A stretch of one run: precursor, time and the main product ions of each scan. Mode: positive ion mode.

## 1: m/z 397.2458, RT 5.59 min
397.2456:100 358.2599:5 357.2573:15 285.0684:5 257.0760:7 213.0515:4 195.0433:9 175.1366:4 161.1228:4 135.1068:5

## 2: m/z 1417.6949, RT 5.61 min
865.5112:5 847.5026:5 767.5474:7 749.5383:4 376.2762:6 375.2733:24 359.2694:4 358.2664:27 357.2633:100 339.2537:5

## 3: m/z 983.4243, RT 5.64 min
887.4609:17 886.4620:54 885.4581:100 530.2007:14 529.1974:33 517.2039:12 511.1903:16 398.2599:13 397.2592:42 357.2692:16

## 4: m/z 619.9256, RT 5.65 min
539.9885:46 477.9742:18 177.1066:49 146.0891:21 133.0822:100 124.0768:48 102.0644:44 89.0574:73 87.0418:19 73.0267:22

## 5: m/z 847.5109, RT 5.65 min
358.2721:27 357.2679:100 339.2604:14 177.1060:16 166.0848:10 146.0898:8 133.0825:40 124.0781:8 102.0651:9 89.0570:19

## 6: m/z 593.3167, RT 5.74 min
469.2398:4 468.2366:11 344.1636:11 343.1568:16 304.1652:11 303.1621:57 181.1003:11 180.0972:100 133.0818:3 124.0729:7

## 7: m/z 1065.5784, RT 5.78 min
596.3491:6 595.3466:18 594.3323:10 593.3305:20 470.2650:8 468.2484:11 305.1840:13 304.1730:24 303.1698:100 180.1009:20

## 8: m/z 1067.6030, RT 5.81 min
617.3295:5 616.3198:9 615.3163:19 595.3484:6 594.3394:10 593.3364:25 468.2515:17 304.1746:18 303.1720:100 180.1029:16

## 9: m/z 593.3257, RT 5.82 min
469.2468:2 468.2437:8 345.1730:2 344.1678:9 343.1613:12 304.1698:9 303.1665:50 181.1031:12 180.0998:100 124.0743:7

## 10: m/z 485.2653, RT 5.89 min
483.2582:5 426.1916:11 413.3029:6 324.1595:7 237.1077:7 209.0772:6 181.0838:5 163.1139:13 162.1112:100 123.0417:11

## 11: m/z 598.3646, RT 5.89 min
470.2629:4 305.1816:4 304.1718:7 303.1680:15 182.1066:3 181.1040:16 180.1010:100 133.0857:5 124.0769:4 89.0593:3

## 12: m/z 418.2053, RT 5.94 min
415.2972:13 301.1497:23 289.1488:53 229.1298:14 161.1297:11 159.1130:23 133.0989:14 130.0631:100 119.0843:10 107.0829:9

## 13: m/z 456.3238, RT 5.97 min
456.3230:100 381.3122:22 277.2131:35 149.0934:27 135.1137:28 123.0784:22 121.1001:36 109.0998:24 93.0691:23 85.0267:28

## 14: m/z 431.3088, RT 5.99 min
414.3010:37 413.2990:100 367.2953:28 255.2062:25 254.1976:19 227.1769:19 213.1609:23 199.1447:20 159.1151:26 145.0984:31

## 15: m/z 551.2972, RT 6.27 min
551.2952:50 424.2534:13 303.1664:35 300.1813:16 299.1738:28 259.1776:53 181.1046:12 180.1001:100 136.1105:60 123.0402:12

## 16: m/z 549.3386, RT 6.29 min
547.3672:10 304.1707:11 303.1671:39 300.1799:15 299.1731:25 259.1783:44 181.1033:14 180.1001:100 136.1106:49 124.0742:16

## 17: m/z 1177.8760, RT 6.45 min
787.5936:3 786.5894:13 785.5862:23 767.5757:5 376.2902:8 375.2866:28 359.2827:5 358.2797:43 357.2768:100 339.2660:10

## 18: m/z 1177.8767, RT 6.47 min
786.5904:6 785.5865:11 767.5759:2 376.2904:5 375.2870:16 359.2830:3 358.2801:27 357.2768:100 339.2666:6

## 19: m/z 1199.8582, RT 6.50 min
809.5745:3 808.5752:9 807.5698:15 434.2944:3 433.2900:13 417.2887:3 416.2838:28 415.2795:100 414.2658:4 413.2642:19

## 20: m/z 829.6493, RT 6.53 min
440.2771:28 401.3408:26 384.3332:24 383.3289:72 365.3191:17 358.2796:23 357.2762:100 299.2571:26 163.0734:14 123.0409:13

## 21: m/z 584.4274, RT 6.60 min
546.3596:2 338.1075:4 337.1039:12 267.1165:2 177.1628:2 175.1481:2 145.0681:6 144.0647:100 126.0542:21 123.0416:2

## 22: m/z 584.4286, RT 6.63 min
338.1076:5 337.1033:22 267.1214:4 209.0789:4 181.0824:3 165.0906:9 145.0682:6 144.0649:100 126.0552:28 123.0411:5

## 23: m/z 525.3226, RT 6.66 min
339.2510:4 247.0462:4 246.0490:11 245.0469:80 209.0775:5 193.0836:5 181.0845:4 166.0943:16 165.0906:100 137.0962:5

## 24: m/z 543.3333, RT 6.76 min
283.1151:3 246.0504:5 245.0480:41 209.0782:7 182.0828:5 181.0862:3 166.0915:11 165.0909:100 149.0951:4 123.0425:7

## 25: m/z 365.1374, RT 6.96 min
365.1388:100 307.1544:9 235.0958:8 209.0770:8 193.0849:9 139.0039:12 137.0936:8 123.1180:7 123.0423:9 109.1007:10

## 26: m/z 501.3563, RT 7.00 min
501.3576:100 499.3384:14 255.1231:12 253.1400:7 223.0922:9 197.0820:8 184.0757:8 181.0847:13 137.0575:9 123.0419:13

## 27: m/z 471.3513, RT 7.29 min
471.3517:100 425.3466:4 407.3341:4 317.2149:12 263.1660:4 235.1721:13 217.1608:6 189.1656:9 175.1495:6 135.1184:7

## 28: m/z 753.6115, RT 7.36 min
360.3022:28 359.2989:100 341.2879:17 323.2774:12 263.2039:7 249.1882:9 195.1405:11 163.1503:10 149.1342:12 135.1184:8

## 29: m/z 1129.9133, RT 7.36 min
361.3056:4 360.3026:27 359.2991:100 342.2920:4 341.2882:14 323.2778:4 263.2043:3 249.1882:3 195.1406:3 149.1342:3

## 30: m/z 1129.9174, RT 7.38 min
361.3065:4 360.3035:27 359.3001:100 342.2926:4 341.2894:15 323.2787:5 263.2048:3 249.1891:3 195.1412:4 149.1348:3

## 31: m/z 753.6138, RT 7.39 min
360.3033:27 359.3002:100 341.2889:18 323.2782:13 263.2050:8 249.1887:9 195.1408:11 163.1507:9 149.1347:11 135.1189:8

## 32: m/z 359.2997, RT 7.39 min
359.2997:34 163.1504:37 149.1348:73 147.1191:28 135.1190:100 121.1034:61 109.1031:47 107.0874:52 95.0872:50 93.0714:28

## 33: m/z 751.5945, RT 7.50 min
376.2979:5 375.2937:17 359.2961:10 358.2856:23 357.2831:100 340.2761:8 339.2727:28 321.2603:5 161.1348:6 135.1186:6

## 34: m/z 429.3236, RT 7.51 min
429.3236:96 151.0776:3 150.1010:10 149.0979:100 123.0815:2 121.1029:4

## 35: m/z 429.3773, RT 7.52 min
219.1415:3 205.1270:2 191.1097:4 175.1149:3 151.0770:16 150.1019:12 149.0980:100 123.0816:2 121.1038:2 93.0713:2

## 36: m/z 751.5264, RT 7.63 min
751.5259:100 749.5140:1 713.4928:1 695.4856:1 329.1570:1 209.0805:1 165.0931:1 137.0587:1 133.0879:1 123.0420:1

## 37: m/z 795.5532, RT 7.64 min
795.5523:100 499.3405:1 209.0799:1 197.0808:1 177.1138:1 137.0587:1 134.0922:1 133.0870:1 123.0421:1 99.0462:1

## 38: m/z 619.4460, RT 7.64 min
619.4458:100 617.4256:1 558.0215:1 540.0124:3 477.9928:1 475.9992:1 455.9925:1 393.9733:1 133.0873:1 123.0435:1

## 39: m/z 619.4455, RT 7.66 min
619.4457:100 558.0254:1 540.0123:3 477.9952:1 329.1594:1

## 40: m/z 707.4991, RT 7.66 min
707.4987:100 133.0879:1

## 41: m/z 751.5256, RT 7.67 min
751.5244:100 748.5732:1 713.4931:1 695.4805:1 133.0882:1

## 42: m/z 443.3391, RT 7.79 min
443.3389:100 166.0961:4 165.0928:50 137.0977:2

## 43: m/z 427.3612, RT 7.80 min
205.1243:8 177.0931:3 175.1126:3 166.0954:10 165.0930:100 149.0980:4 137.1345:3 137.0983:6 123.1180:3 109.1019:4

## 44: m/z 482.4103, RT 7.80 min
465.3801:9 283.1777:18 239.1487:8 219.0071:33 177.1164:21 166.0964:13 165.0920:100 137.0013:11 133.0872:46 89.0607:34

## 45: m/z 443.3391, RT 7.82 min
443.3391:100 166.0958:6 165.0927:78 137.0977:3

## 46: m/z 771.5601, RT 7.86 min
446.2383:6 445.2379:47 399.2863:5 398.2794:26 397.2758:100 395.2610:5 237.1116:4 197.0791:6 181.0862:7 137.0596:4

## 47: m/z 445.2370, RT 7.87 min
445.2366:35 443.3386:100 389.1733:16 343.1673:4 333.1114:7 315.1001:12 259.0368:12 179.0700:14 166.0963:6 165.0926:38

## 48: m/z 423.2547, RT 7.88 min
237.0543:4 199.0024:7 181.9955:5 180.9915:100 165.0924:3 162.9807:36 152.9963:33 134.9856:20

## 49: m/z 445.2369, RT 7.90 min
445.2379:7 443.3391:100 389.1749:3 315.1008:3 259.0369:3 179.0704:4 166.0969:2 165.0927:18

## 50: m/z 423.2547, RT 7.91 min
237.1116:9 223.0974:5 199.0027:10 180.9910:100 165.0937:18 162.9810:39 152.9959:29 134.9855:20 123.0829:5 123.0424:10

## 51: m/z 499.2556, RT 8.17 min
497.2706:46 295.1548:56 255.1231:48 251.1299:51 237.1121:59 209.0819:55 181.0863:77 123.0807:65 123.0429:100 97.0668:52

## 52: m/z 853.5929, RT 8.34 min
853.5920:100 471.2200:3 251.1284:2 209.0806:3 197.0800:4 181.0863:3 157.0888:2 137.0579:4 133.0880:3 123.0431:4

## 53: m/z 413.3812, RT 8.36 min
413.3836:4 209.0797:3 203.1455:5 190.1333:7 189.1287:55 175.1133:10 174.1052:6 150.1003:10 149.0976:100 121.1021:3

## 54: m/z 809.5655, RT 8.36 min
809.5668:100 387.2015:3 363.1825:3 255.1247:4 237.1161:3 209.0815:4 197.0799:5 181.0840:3 137.0576:3 123.0417:7

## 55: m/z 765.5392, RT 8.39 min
765.5396:100 385.1855:5 251.1282:4 237.1110:6 209.0800:4 193.0857:4 181.0842:7 137.0573:5 123.0818:6 123.0417:9

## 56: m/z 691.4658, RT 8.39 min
691.4669:100 383.1684:4 329.1606:7 295.1532:4 255.1216:5 209.0820:5 197.0809:7 137.0590:4 123.0807:4 123.0428:7

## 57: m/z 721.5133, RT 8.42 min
721.5135:100 719.3908:13 403.1974:17 329.1592:12 255.1226:20 209.0797:12 197.0812:15 195.1030:12 181.0846:18 123.0420:25

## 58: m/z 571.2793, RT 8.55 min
569.4041:100 329.1586:48 255.1210:33 237.1116:38 209.0802:26 197.0799:41 195.1013:30 181.0850:53 137.0572:36 123.0430:70

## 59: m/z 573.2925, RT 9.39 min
571.2759:33 329.1610:58 255.1212:48 251.1274:33 237.1111:41 197.0806:56 195.1005:36 181.0851:65 137.0590:46 123.0429:100

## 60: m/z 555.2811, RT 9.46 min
552.6398:58 295.1165:35 293.1372:37 255.1211:38 251.1275:52 237.1122:50 195.1007:44 181.0843:55 137.0584:46 123.0432:100

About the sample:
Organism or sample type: Homo sapiens
Acquired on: maXis
Material: feces (swab extract)
Method: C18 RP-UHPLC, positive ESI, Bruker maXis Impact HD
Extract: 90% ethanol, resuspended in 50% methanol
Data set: feeding study
Accession: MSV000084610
